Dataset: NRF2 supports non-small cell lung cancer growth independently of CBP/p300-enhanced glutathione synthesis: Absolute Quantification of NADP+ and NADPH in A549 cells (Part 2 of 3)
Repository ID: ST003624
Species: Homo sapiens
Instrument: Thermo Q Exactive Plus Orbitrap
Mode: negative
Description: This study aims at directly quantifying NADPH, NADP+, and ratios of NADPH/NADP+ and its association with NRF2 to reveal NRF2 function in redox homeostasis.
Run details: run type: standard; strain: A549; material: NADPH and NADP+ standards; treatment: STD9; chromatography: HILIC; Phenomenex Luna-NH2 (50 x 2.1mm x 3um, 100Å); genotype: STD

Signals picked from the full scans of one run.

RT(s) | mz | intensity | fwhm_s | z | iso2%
15 | 600.955 | 3.2e4 | 6 | - | -
15 | 641.956 | 2.9e4 | 3 | - | -
15 | 172.151 | 2.7e4 | 6 | - | -
15 | 732.984 | 2.7e4 | 4 | - | -
15 | 277.131 | 2.6e4 | 4 | - | -
15 | 211.099 | 2.6e4 | 5 | - | -
15 | 189.008 | 3.4e4 | 1 | - | -
15 | 157.994 | 2.6e4 | 2 | - | -
16 | 157.054 | 8.6e4 | 7 | - | -
16 | 217.029 | 5.0e4 | 2 | - | -
16 | 161.072 | 4.1e4 | 2 | - | -
16 | 586.921 | 3.4e4 | 3 | - | -
16 | 589.929 | 4.4e4 | 3 | - | -
16 | 808.968 | 3.7e4 | 3 | - | -
16 | 187.018 | 3.0e4 | 8 | - | -
16 | 177.056 | 3.0e4 | 2 | - | -
16 | 234.983 | 3.0e4 | 5 | - | -
16 | 177.047 | 2.6e4 | 3 | - | -
16 | 141.023 | 3.8e5 | 3 | - | -
16 | 501.134 | 6.7e4 | 3 | - | -
16 | 215.995 | 3.8e4 | 5 | - | -
16 | 294.179 | 3.5e4 | 4 | - | -
16 | 198.954 | 2.6e4 | 2 | - | -
17 | 674.942 | 4.0e4 | 3 | - | -
17 | 434.948 | 2.6e4 | 3 | - | -
17 | 202.030 | 4.9e4 | 2 | - | -
17 | 160.008 | 4.4e4 | 8 | - | -
17 | 282.252 | 3.4e4 | 5 | - | -
17 | 237.150 | 3.3e4 | 6 | - | -
17 | 290.971 | 3.0e4 | 3 | - | -
17 | 627.921 | 2.7e4 | 7 | - | -
17 | 66.012 | 3.7e4 | 8 | - | -
17 | 615.942 | 3.4e4 | 8 | - | -
17 | 155.002 | 2.6e5 | 1 | - | -
17 | 191.035 | 3.4e4 | 4 | - | -
17 | 340.204 | 2.9e4 | 2 | - | -
17 | 147.046 | 2.7e4 | 4 | - | -
17 | 149.061 | 2.6e4 | 4 | - | -
18 | 73.030 | 5.9e5 | 2 | - | -
18 | 154.954 | 3.8e4 | 3 | - | -
